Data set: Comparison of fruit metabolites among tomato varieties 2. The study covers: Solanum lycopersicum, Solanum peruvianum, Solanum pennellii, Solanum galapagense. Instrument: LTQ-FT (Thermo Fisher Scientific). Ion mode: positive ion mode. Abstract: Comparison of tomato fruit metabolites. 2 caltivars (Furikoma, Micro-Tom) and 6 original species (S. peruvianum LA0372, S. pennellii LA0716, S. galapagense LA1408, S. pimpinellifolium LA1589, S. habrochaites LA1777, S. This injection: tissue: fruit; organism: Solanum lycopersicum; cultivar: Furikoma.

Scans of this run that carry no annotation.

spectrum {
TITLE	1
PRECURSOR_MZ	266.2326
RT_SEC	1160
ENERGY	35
ProductMz	Height
166.0645	1118
167.0993	1006
173.8823	645
202.0665	4570
203.0922	368
223.0908	464
224.8361	384
237.9506	10000
239.0400	375
244.1729	223
249.1900	1937
250.2707	245
251.2270	277
257.7915	220
}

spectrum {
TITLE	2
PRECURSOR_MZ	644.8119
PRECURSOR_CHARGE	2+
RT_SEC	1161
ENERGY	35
ProductMz	Height
309.9756	2463
350.3773	2469
382.2642	3320
406.3895	1621
430.2048	2069
433.1006	7061
436.1420	7998
480.4725	1863
545.3846	10000
567.4921	2559
612.2213	2664
626.2231	8062
627.1974	9551
701.3171	2095
}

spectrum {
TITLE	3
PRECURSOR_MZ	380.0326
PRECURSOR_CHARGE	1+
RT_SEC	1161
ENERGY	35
ProductMz	Height
311.9216	10000
}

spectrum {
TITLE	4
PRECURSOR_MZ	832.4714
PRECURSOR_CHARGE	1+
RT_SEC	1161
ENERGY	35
ProductMz	Height
754.5102	141
814.3226	10000
}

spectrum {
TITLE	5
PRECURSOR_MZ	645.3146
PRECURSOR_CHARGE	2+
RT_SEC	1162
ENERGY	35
ProductMz	Height
189.2242	860
436.1662	3643
437.4268	780
499.7711	951
522.3670	1026
523.8536	778
534.8555	2820
559.5585	1247
564.8384	2974
604.2805	932
615.8058	10000
617.2281	1130
627.2220	3682
866.5022	934
}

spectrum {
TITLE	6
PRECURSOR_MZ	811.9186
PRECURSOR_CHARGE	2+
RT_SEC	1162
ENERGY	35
ProductMz	Height
666.2287	755
666.9900	1263
680.1434	2026
680.9318	4419
722.7346	507
723.5241	1122
736.6411	2778
737.4512	10000
788.9048	1663
794.5385	740
1067.4873	673
1165.5175	1243
1166.5239	1450
1223.4789	716
}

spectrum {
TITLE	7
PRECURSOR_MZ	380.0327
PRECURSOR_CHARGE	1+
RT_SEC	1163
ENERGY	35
ProductMz	Height
311.9310	10000
}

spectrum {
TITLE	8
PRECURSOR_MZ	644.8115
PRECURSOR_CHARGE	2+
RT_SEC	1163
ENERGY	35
ProductMz	Height
304.2707	1340
351.4230	1396
403.3483	770
415.3682	1398
433.5216	900
436.2439	5830
451.3219	1143
479.2114	1368
482.4246	952
521.0298	894
617.3092	1179
626.2579	10000
627.3043	2678
924.2932	1904
}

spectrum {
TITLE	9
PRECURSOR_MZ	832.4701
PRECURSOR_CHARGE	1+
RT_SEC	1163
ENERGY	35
ProductMz	Height
566.6817	104
583.2872	133
716.0007	104
750.6226	229
814.3001	10000
}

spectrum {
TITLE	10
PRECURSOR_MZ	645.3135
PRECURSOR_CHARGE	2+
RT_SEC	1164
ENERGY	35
ProductMz	Height
363.4394	1083
416.4056	818
436.2339	10000
437.0153	867
477.6648	936
484.4128	1344
523.1772	1171
534.8502	2260
607.5916	1049
615.8614	5078
627.4411	4548
814.3024	831
825.9633	1595
908.2400	970
}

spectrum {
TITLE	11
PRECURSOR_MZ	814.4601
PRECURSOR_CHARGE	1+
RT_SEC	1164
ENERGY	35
ProductMz	Height
545.4083	197
574.3743	813
592.4826	734
634.3745	405
652.4321	304
754.3720	10000
796.4899	178
}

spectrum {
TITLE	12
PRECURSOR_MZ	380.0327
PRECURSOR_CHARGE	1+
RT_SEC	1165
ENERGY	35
ProductMz	Height
311.9771	10000
}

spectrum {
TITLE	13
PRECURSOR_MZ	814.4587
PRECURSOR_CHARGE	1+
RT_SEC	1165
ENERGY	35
ProductMz	Height
545.2623	202
574.3766	848
592.4965	718
634.3825	398
652.5028	253
754.4292	10000
796.3373	182
}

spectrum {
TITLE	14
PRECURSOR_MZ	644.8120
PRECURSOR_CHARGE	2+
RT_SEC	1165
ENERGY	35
ProductMz	Height
195.0047	619
304.0600	1176
315.0093	786
433.2924	1350
436.0822	3989
458.2357	1117
479.1360	704
482.2344	1472
497.0947	807
579.6915	872
626.3767	10000
627.3077	2886
793.2934	578
815.2997	1449
}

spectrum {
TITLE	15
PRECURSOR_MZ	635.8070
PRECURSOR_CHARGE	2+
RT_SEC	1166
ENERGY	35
ProductMz	Height
221.2055	10000
255.4229	1129
308.6400	1787
395.4644	2639
397.2389	8062
398.3327	3403
415.2037	5190
423.3369	4871
474.3658	5327
475.3383	2529
603.2468	8516
604.3912	1760
615.2036	1766
617.3606	1444
}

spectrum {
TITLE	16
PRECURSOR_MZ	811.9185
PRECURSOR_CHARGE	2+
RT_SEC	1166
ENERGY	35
ProductMz	Height
666.6077	1600
680.2134	2566
680.9044	4043
681.5513	1000
723.2024	1594
736.8428	6675
737.5721	10000
789.0016	2832
794.0934	1182
802.6555	841
1067.4746	840
1165.6624	1282
1166.5435	1549
1223.6113	768
}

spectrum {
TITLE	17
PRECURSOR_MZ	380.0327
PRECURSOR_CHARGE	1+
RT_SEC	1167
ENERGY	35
ProductMz	Height
311.9859	10000
}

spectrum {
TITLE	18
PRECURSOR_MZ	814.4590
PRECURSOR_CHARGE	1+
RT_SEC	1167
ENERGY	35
ProductMz	Height
545.3641	193
574.4174	806
592.4214	668
634.3091	376
652.4046	234
754.3767	10000
796.4002	209
}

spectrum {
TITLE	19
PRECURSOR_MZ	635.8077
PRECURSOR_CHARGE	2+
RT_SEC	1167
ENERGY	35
ProductMz	Height
221.1242	10000
397.2040	2480
415.0827	6562
423.0621	2256
424.5644	1786
462.1594	1530
474.3552	6323
475.1169	3123
554.8575	1877
572.3152	1489
599.3813	1534
603.1671	4341
617.7820	7573
619.2236	3518
}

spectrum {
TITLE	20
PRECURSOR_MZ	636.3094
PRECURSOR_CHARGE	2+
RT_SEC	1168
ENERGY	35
ProductMz	Height
222.0708	2483
308.4130	2075
347.2393	1593
395.3922	4526
396.4438	2404
415.3743	3997
425.1553	5073
519.0639	1967
539.5150	2847
549.0313	2297
583.7939	1666
618.2067	10000
627.0383	3752
733.1136	5322
}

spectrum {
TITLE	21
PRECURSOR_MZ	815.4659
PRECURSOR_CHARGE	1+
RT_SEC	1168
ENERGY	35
ProductMz	Height
546.4259	123
574.4273	159
575.3622	685
592.5894	208
593.5150	456
634.8130	110
635.5303	206
653.3744	233
755.3237	10000
797.3835	179
}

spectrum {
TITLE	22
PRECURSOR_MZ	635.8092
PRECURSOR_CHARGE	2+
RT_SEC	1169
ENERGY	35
ProductMz	Height
221.1201	5771
222.2896	1201
224.2330	1139
397.1346	10000
398.3779	3154
413.1339	1399
415.3125	6851
416.5092	1412
423.2790	4988
474.3179	6523
565.1067	1720
575.4722	3938
604.5916	2307
617.7884	2102
}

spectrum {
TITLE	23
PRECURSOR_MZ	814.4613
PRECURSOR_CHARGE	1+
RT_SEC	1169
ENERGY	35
ProductMz	Height
545.2888	130
574.4326	760
592.4329	757
634.3859	402
652.4444	269
754.4178	10000
796.3788	220
}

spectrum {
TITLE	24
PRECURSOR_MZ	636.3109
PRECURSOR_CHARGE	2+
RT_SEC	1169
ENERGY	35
ProductMz	Height
221.0241	6436
301.5897	7480
308.0175	4666
388.1269	3679
398.3936	4229
407.2917	1906
424.3803	2070
474.2877	10000
544.5115	1913
576.4673	3523
584.8474	6826
604.5789	4314
609.3524	5718
620.4508	8535
}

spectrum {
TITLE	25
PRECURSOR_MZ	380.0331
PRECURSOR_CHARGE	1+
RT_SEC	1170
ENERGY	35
ProductMz	Height
311.9491	10000
}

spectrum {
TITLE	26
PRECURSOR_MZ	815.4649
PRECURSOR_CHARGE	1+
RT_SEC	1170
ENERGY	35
ProductMz	Height
546.3555	220
574.3560	367
575.4402	926
592.6053	369
593.5305	886
634.5036	129
635.4663	447
653.4344	250
754.8652	4792
755.4661	10000
797.4321	364
}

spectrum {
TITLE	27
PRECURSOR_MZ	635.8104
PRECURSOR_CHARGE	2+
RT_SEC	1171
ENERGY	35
ProductMz	Height
221.1307	4250
256.3823	1500
395.1602	1703
397.4073	4829
398.4530	1814
413.4131	1356
415.0339	4668
423.2620	2898
474.1420	1393
575.4149	10000
584.7183	2211
603.2040	1670
617.5425	3452
618.4012	3809
}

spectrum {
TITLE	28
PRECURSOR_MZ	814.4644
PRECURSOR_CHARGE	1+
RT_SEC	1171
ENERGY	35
ProductMz	Height
545.3577	152
574.4853	944
592.4934	709
634.4193	370
652.4168	238
754.4062	10000
796.4542	186
}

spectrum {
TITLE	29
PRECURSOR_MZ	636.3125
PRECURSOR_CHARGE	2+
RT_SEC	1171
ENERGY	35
ProductMz	Height
221.2394	3215
291.0720	1791
369.2321	1842
393.0420	1281
398.2359	1987
424.0092	1971
574.2652	1538
575.3633	4792
576.2248	10000
607.7588	1926
617.7497	2932
618.5045	3738
665.7785	1483
833.6157	1973
}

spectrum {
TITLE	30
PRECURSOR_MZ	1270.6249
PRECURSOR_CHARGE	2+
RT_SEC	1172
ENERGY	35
ProductMz	Height
412.3848	112
592.4855	450
754.4662	344
1030.4712	543
1048.4642	929
1090.4188	184
1108.4531	249
1210.4225	10000
1252.5817	327
}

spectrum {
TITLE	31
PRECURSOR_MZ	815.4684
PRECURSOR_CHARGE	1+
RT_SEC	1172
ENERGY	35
ProductMz	Height
546.2548	147
574.4307	173
575.4667	715
592.3870	253
593.3810	764
635.3642	374
653.4539	220
754.6718	1899
755.4496	10000
797.3678	204
}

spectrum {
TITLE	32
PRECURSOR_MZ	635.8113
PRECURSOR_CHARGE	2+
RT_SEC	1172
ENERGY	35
ProductMz	Height
190.3264	1108
221.1548	3547
394.3440	591
397.3551	2725
415.3049	1429
423.3150	717
424.3109	534
474.3759	569
475.2202	1148
574.6117	1458
575.3704	10000
603.1415	1036
607.4434	691
617.2896	2133
}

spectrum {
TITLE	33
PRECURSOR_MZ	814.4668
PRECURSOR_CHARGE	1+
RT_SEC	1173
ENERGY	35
ProductMz	Height
545.3521	177
574.4318	829
592.4720	688
634.3339	363
652.4078	218
754.3679	10000
796.5147	147
}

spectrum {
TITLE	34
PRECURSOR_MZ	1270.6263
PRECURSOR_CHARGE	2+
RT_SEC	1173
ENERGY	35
ProductMz	Height
592.4592	427
754.4130	374
1030.4990	565
1048.4795	876
1090.4078	203
1108.4670	194
1192.6138	101
1210.4565	10000
1252.5116	232
}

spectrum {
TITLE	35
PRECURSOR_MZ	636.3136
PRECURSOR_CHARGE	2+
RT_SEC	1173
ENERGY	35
ProductMz	Height
207.1072	1776
221.0657	3088
250.0907	1204
380.2774	1464
411.2412	1796
425.1313	4194
437.0865	2183
456.2180	1442
460.1625	2859
474.2266	1658
575.1896	1803
576.5198	2168
612.4728	1317
618.3161	10000
}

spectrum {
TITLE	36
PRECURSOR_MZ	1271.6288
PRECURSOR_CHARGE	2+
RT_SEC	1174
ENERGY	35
ProductMz	Height
592.5026	343
593.5784	237
754.4668	187
755.4491	280
1030.4677	271
1031.5699	474
1048.4232	426
1049.5479	781
1091.5032	248
1109.4900	235
1210.4562	4060
1211.4520	10000
1252.6082	127
1253.5581	336
}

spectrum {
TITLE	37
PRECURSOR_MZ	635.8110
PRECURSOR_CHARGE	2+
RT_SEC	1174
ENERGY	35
ProductMz	Height
221.1729	7983
395.3467	4639
396.2493	2468
397.3912	2563
415.3548	4326
416.3528	1440
423.2603	3679
443.2552	2179
474.1824	2878
543.0051	1832
559.1580	1333
575.3484	10000
603.2972	1936
617.3634	2585
}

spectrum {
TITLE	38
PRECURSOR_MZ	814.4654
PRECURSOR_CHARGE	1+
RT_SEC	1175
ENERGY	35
ProductMz	Height
545.4008	195
574.3518	707
592.3980	717
634.4177	393
652.3777	296
754.3503	10000
796.3658	134
}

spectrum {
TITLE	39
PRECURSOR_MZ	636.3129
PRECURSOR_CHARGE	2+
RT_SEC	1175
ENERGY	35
ProductMz	Height
183.0653	1724
222.2919	1653
225.2958	1669
395.3107	1520
398.4199	2961
414.1699	1464
424.0134	2040
437.5633	2927
474.2855	1770
575.2639	1614
576.3365	10000
618.1216	7285
620.2732	2318
625.1545	1801
}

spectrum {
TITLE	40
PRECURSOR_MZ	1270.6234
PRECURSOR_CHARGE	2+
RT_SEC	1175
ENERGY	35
ProductMz	Height
592.4275	345
754.4583	287
1030.4250	555
1048.4697	953
1078.4415	134
1090.2378	179
1108.5731	324
1210.4318	10000
1252.5916	406
}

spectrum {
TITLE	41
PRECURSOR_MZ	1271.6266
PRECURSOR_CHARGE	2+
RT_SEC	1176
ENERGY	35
ProductMz	Height
592.5862	333
593.4369	198
754.5106	251
755.4066	221
1030.6045	328
1031.4980	414
1048.5454	386
1049.5966	658
1090.4768	131
1091.4194	245
1109.5580	191
1210.5029	3162
1211.5125	10000
1253.6158	375
}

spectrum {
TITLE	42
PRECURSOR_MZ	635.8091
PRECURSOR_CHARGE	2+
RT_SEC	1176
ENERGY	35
ProductMz	Height
193.3923	1735
221.1302	10000
394.1204	1589
397.2437	8892
398.3365	5132
415.1403	4333
474.3389	8823
475.5269	1954
545.4344	1553
602.9934	2244
603.7869	1804
617.1449	4622
618.3303	2974
743.2128	5640
}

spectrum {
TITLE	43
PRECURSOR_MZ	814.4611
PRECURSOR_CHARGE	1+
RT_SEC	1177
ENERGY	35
ProductMz	Height
545.3375	115
574.4378	788
592.3741	620
634.3155	429
652.4999	233
754.3976	10000
796.4390	155
}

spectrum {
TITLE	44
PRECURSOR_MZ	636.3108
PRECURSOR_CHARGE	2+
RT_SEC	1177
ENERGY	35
ProductMz	Height
398.2484	7510
416.2314	7471
424.5737	7036
425.4420	9565
437.0318	5376
461.3910	10000
472.4675	8799
474.3314	6841
554.2664	4255
575.3118	4460
576.5197	3826
609.5331	8677
618.3323	8940
619.3735	4824
}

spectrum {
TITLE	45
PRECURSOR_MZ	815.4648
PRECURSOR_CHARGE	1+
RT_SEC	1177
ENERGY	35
ProductMz	Height
546.3854	150
574.4955	257
575.4747	620
592.4833	140
593.4075	612
635.4070	220
653.3548	225
755.3570	10000
797.4152	205
}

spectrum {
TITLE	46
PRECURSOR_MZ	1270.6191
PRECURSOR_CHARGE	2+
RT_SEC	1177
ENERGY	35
ProductMz	Height
592.5507	512
754.5089	321
1030.3888	486
1048.4545	959
1090.4834	241
1108.4243	180
1210.4451	10000
1252.5151	406
}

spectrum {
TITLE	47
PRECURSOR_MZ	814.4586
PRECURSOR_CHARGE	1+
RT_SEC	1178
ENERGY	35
ProductMz	Height
545.2348	212
574.3354	826
592.5161	784
634.3610	374
652.3937	222
754.4076	10000
796.3488	201
}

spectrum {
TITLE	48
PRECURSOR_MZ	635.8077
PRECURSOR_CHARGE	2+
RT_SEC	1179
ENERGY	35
ProductMz	Height
221.1224	5615
331.5413	1454
394.1225	1951
397.2451	6294
415.2531	10000
423.2725	4895
424.3071	1777
474.2811	5469
575.4783	1862
603.2449	3660
604.4438	1437
609.5606	4590
617.5181	3174
1058.6423	2161
}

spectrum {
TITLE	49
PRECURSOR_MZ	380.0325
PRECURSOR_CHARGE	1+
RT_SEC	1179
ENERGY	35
ProductMz	Height
311.9609	10000
}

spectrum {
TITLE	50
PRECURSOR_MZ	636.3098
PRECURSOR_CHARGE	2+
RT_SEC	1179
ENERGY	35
ProductMz	Height
221.2028	9497
222.1522	2778
227.3126	1917
282.3730	2175
303.0054	2208
398.4680	4939
415.2593	2957
421.0073	2686
423.4224	5542
462.9953	2742
544.0171	2925
602.4556	3923
604.2127	3215
618.3137	10000
}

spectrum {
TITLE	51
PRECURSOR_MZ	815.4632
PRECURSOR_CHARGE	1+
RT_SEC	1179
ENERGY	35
ProductMz	Height
546.3392	181
574.3919	170
575.4904	713
592.4446	147
593.4049	584
635.3769	271
653.4257	232
755.3648	10000
797.4932	154
}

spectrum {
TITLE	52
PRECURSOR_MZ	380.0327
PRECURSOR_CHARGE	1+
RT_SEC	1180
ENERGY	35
ProductMz	Height
311.9588	10000
}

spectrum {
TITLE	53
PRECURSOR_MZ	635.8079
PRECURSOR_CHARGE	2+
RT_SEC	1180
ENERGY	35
ProductMz	Height
221.1125	8618
236.0468	2281
394.6841	2666
397.2117	7881
398.2650	1974
415.3308	10000
423.3427	4961
424.2076	1821
461.9443	1932
474.2655	3748
575.4615	2063
593.5190	2074
608.7836	2627
617.3661	1885
}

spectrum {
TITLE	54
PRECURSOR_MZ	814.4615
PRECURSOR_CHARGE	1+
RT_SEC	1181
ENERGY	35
ProductMz	Height
545.3270	184
574.4323	749
592.4965	706
634.3202	361
652.4614	231
754.3705	10000
796.4332	152
}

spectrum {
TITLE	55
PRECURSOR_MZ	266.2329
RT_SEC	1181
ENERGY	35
ProductMz	Height
135.9857	221
138.0323	291
166.1200	715
167.0827	871
174.0726	1040
175.0379	377
195.2177	474
202.0792	3459
222.9479	497
237.9140	10000
238.7944	241
248.2041	317
251.7405	287
258.2914	417
}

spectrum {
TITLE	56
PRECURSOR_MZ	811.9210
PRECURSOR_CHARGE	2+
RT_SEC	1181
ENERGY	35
ProductMz	Height
666.7301	1403
680.1557	2308
680.9136	5034
723.4465	1580
736.6860	3909
737.4424	10000
788.9628	2612
794.0770	1226
802.5534	620
1066.4563	697
1067.4343	598
1165.5356	1442
1166.5304	1627
1223.4839	684
}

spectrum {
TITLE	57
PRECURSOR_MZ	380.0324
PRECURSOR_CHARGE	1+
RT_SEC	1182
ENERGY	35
ProductMz	Height
311.9301	10000
}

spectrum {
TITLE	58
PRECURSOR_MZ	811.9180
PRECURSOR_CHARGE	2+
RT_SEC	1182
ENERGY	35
ProductMz	Height
666.1206	545
666.8121	1092
680.5731	6479
681.4582	1226
723.2022	1372
728.5350	630
736.7668	3416
737.4641	10000
788.9926	2015
794.0851	842
1165.5433	1144
1166.5199	1558
1222.6606	564
1223.5909	733
}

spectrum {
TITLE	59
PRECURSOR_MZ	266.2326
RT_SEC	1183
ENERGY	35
ProductMz	Height
138.1150	204
166.1047	1343
167.0033	518
173.9478	594
201.9810	4724
220.8410	284
223.0470	592
230.2667	384
237.9565	10000
239.1173	257
248.1534	570
249.1973	519
257.2728	290
258.2651	437
}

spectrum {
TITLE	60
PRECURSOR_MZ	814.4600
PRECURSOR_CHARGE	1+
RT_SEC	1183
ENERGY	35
ProductMz	Height
545.3552	201
574.4564	919
592.5162	745
634.3098	443
652.4119	247
754.3906	10000
796.4650	240
}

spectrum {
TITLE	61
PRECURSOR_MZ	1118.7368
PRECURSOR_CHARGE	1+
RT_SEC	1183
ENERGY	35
ProductMz	Height
882.5341	3367
909.2091	1836
984.3914	2671
1004.4692	10000
}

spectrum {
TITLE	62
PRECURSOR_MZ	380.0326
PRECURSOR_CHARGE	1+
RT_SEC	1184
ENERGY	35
ProductMz	Height
311.9362	10000
}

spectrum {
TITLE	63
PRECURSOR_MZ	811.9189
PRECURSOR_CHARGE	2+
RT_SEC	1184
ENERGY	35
ProductMz	Height
666.6934	1334
680.1617	2610
680.9400	4785
723.2988	1294
728.5829	679
736.7518	4192
737.4708	10000
788.8575	2468
789.5196	671
794.2958	1365
1164.4780	565
1165.4935	1353
1166.5331	1722
1223.5366	710
}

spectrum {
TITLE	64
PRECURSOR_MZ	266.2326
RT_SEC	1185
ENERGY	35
ProductMz	Height
138.0851	464
165.9967	1409
167.1755	1056
173.9742	756
175.0629	292
195.2101	267
202.0101	6001
202.9662	447
221.2182	350
222.9550	545
225.0404	470
237.9258	10000
248.2214	814
249.1270	355
}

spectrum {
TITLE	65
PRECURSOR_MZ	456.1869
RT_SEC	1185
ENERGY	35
ProductMz	Height
144.1918	499
162.1211	773
186.2360	688
204.2253	3567
276.1765	807
288.1486	465
294.0601	1913
306.2111	2651
324.2248	2362
336.1575	783
366.2113	481
420.1962	1136
438.2054	10000
439.3325	371
}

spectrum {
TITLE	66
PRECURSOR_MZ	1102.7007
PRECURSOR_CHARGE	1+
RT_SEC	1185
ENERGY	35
ProductMz	Height
339.1747	840
485.2850	1112
486.2293	1990
536.1860	888
607.2623	801
608.3147	1094
647.1949	1436
648.2301	3054
665.2979	5972
666.2843	10000
893.3102	770
989.4697	683
1044.4420	3010
1084.6075	3943
}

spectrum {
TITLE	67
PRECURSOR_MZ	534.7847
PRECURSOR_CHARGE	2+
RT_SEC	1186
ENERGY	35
ProductMz	Height
295.0222	425
323.2570	620
372.0789	442
432.3594	587
456.1873	682
459.1533	435
499.2238	1014
503.6685	453
507.4922	485
517.1335	10000
518.4384	605
525.5527	594
594.3234	3201
736.3944	619
}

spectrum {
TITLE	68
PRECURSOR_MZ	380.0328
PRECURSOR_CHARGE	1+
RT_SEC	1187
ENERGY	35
ProductMz	Height
311.9670	10000
}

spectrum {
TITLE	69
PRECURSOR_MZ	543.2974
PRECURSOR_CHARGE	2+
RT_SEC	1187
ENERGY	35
ProductMz	Height
363.3767	4844
429.4927	6284
446.0370	6089
453.2206	3452
456.7147	5996
462.5273	4600
483.1036	7075
510.1194	3188
525.1904	10000
593.8223	3208
594.4268	5405
739.9395	3782
740.5615	5059
809.5391	3501
}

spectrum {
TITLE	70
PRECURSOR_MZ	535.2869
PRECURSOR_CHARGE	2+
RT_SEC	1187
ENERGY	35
ProductMz	Height
295.1387	1661
348.0679	2847
433.3865	2852
454.1342	1604
456.1348	3362
470.0259	2164
475.1813	2327
516.9742	10000
518.0790	8584
594.3871	3306
595.3448	5181
728.3568	2119
736.6092	6162
752.1553	1616
}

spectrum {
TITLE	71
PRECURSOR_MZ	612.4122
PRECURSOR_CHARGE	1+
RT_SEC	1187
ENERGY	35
ProductMz	Height
196.0285	1153
367.1933	1171
368.2648	1890
397.2543	1929
398.2291	6265
399.1969	7134
400.2916	7080
439.2224	1617
448.3227	4875
449.3732	3794
450.2391	7349
451.3205	10000
580.2645	4731
594.3862	7700
}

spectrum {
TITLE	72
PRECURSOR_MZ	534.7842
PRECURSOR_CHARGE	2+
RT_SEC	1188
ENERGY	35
ProductMz	Height
286.2448	649
294.7552	760
295.4083	706
369.3382	646
432.5697	768
464.4545	522
498.9661	606
514.2708	602
517.1396	10000
518.2084	933
525.1993	598
594.2897	2800
595.3478	1193
736.3149	1366
}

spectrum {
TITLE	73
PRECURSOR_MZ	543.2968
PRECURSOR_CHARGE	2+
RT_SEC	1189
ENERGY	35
ProductMz	Height
353.2454	4275
357.8139	2487
361.3439	2380
452.9268	3428
461.8509	5249
479.0414	8169
496.9776	4604
498.6766	2607
511.5405	2194
519.2527	2174
525.3392	10000
527.3227	2477
533.6470	6440
534.7209	4116
}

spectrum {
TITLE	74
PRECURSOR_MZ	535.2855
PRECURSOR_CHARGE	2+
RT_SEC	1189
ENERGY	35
ProductMz	Height
329.0688	2360
407.9369	3357
453.0852	2705
474.9199	6191
485.4788	2983
489.7921	10000
491.0878	3879
499.0322	2822
516.9409	3752
518.3092	7109
594.7043	3049
595.4600	6021
736.2687	7529
737.0714	5933
}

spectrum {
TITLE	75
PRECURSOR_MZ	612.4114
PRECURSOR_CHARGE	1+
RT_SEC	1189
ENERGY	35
ProductMz	Height
366.4327	1753
367.3253	1218
397.3443	1506
398.2857	5928
399.2746	3967
400.3344	5957
439.0815	1765
448.3193	2705
449.2909	2949
450.2485	9585
451.2272	10000
580.3960	4263
594.3546	5391
595.5069	1305
}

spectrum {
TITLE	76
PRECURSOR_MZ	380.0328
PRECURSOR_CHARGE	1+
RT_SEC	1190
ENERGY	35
ProductMz	Height
311.9271	10000
}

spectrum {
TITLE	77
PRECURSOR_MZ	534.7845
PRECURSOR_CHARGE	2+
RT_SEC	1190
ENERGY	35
ProductMz	Height
234.9492	611
268.4743	1266
372.0984	629
406.4608	875
433.4325	577
475.0322	782
516.9345	10000
526.0862	632
594.3303	2007
595.2330	1095
736.3427	1311
772.2581	562
801.2532	964
802.5684	569
}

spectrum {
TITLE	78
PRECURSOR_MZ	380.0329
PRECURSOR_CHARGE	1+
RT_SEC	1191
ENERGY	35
ProductMz	Height
311.9510	10000
}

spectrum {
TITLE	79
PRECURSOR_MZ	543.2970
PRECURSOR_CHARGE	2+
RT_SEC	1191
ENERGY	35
ProductMz	Height
353.0768	2605
417.0450	2764
422.4935	2310
454.4260	2277
455.6904	2279
460.9913	2651
479.0732	8867
484.3307	2352
497.0249	10000
519.2788	2781
525.2391	3257
534.5995	3008
583.5927	2448
761.7830	2229
}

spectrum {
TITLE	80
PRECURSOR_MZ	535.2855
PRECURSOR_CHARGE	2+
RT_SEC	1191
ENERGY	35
ProductMz	Height
328.8967	5513
414.5803	4211
448.7021	5913
474.9319	10000
479.9624	2360
490.5746	4006
491.1873	8193
499.1536	3101
516.9296	9951
518.1047	3674
595.4244	8501
728.1545	5298
736.1359	2542
736.9495	3914
}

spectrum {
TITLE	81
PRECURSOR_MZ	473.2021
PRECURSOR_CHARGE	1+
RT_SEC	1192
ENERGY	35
ProductMz	Height
149.1116	399
167.1837	246
189.2442	169
207.2172	2002
225.1703	10000
231.0910	208
333.1754	150
411.0840	301
414.9349	440
429.1408	511
437.0439	1242
454.5174	323
455.2406	4182
456.1442	194
}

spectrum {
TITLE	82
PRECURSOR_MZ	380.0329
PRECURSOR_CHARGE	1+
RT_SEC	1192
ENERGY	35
ProductMz	Height
311.9329	10000
}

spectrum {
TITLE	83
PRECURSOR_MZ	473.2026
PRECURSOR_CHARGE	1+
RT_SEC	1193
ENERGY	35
ProductMz	Height
189.1255	119
207.1242	2173
212.9514	193
225.1576	10000
230.9900	237
332.9700	156
410.9718	163
415.0515	750
429.1320	429
437.1195	1198
455.0343	4553
456.1204	140
}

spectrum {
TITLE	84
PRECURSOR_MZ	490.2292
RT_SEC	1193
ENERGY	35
ProductMz	Height
189.1688	7222
225.0990	2068
279.1233	1495
337.2125	1044
395.2885	1831
412.3741	5063
419.0645	1888
428.6841	1115
430.4154	1067
436.1932	1539
436.8720	1737
454.8315	3013
472.1909	10000
473.0486	2944
}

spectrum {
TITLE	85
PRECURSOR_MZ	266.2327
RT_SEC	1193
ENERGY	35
ProductMz	Height
119.1537	326
138.1422	876
166.1639	1174
167.1820	522
173.8743	599
195.2489	323
201.9916	4915
202.9594	277
221.1065	347
222.8991	354
237.8992	10000
248.2370	731
249.1482	2952
250.9339	280
}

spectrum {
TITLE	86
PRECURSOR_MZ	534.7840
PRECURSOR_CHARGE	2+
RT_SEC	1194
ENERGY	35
ProductMz	Height
210.1132	1202
294.9868	1201
308.2485	892
372.0731	1152
414.6400	944
432.3109	2622
444.4253	984
456.1254	884
456.8442	1047
516.4384	1050
517.2257	5557
576.5211	2084
594.0646	10000
595.0734	3428
}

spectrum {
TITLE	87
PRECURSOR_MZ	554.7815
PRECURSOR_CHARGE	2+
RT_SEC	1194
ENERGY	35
ProductMz	Height
426.3831	6606
499.9579	6650
533.1951	10000
538.1913	6445
540.0096	3772
542.4536	7295
543.7375	3777
548.1703	9395
576.4002	4080
632.7693	7856
633.5494	4170
691.5196	9546
692.4255	7993
702.4144	8135
}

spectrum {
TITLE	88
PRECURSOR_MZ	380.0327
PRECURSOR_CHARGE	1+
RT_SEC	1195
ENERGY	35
ProductMz	Height
311.9133	10000
}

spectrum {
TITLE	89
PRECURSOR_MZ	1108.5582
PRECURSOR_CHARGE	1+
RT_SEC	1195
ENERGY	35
ProductMz	Height
435.4110	254
443.3551	632
454.4913	137
545.1237	119
605.2926	218
812.0690	148
946.4520	113
1029.9382	108
1048.4124	2864
1072.7212	221
1090.5062	10000
}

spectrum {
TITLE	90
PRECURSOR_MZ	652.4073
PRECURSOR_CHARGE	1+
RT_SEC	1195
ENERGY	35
ProductMz	Height
412.3349	104
430.4774	130
431.1718	114
435.2985	334
545.1555	332
557.2326	423
563.1164	231
574.3771	5776
592.3316	3660
605.2443	2610
616.4036	110
633.6775	1385
634.3673	10000
635.2619	130
}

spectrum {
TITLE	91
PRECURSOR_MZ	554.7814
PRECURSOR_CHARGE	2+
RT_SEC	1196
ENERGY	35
ProductMz	Height
457.6022	5815
502.1481	4333
509.2592	4475
536.2736	7280
538.1837	5957
539.2487	4641
543.1364	6577
575.9619	7832
622.7768	4976
632.8001	6934
672.2316	4460
691.4017	10000
702.4960	8726
733.8182	4326
}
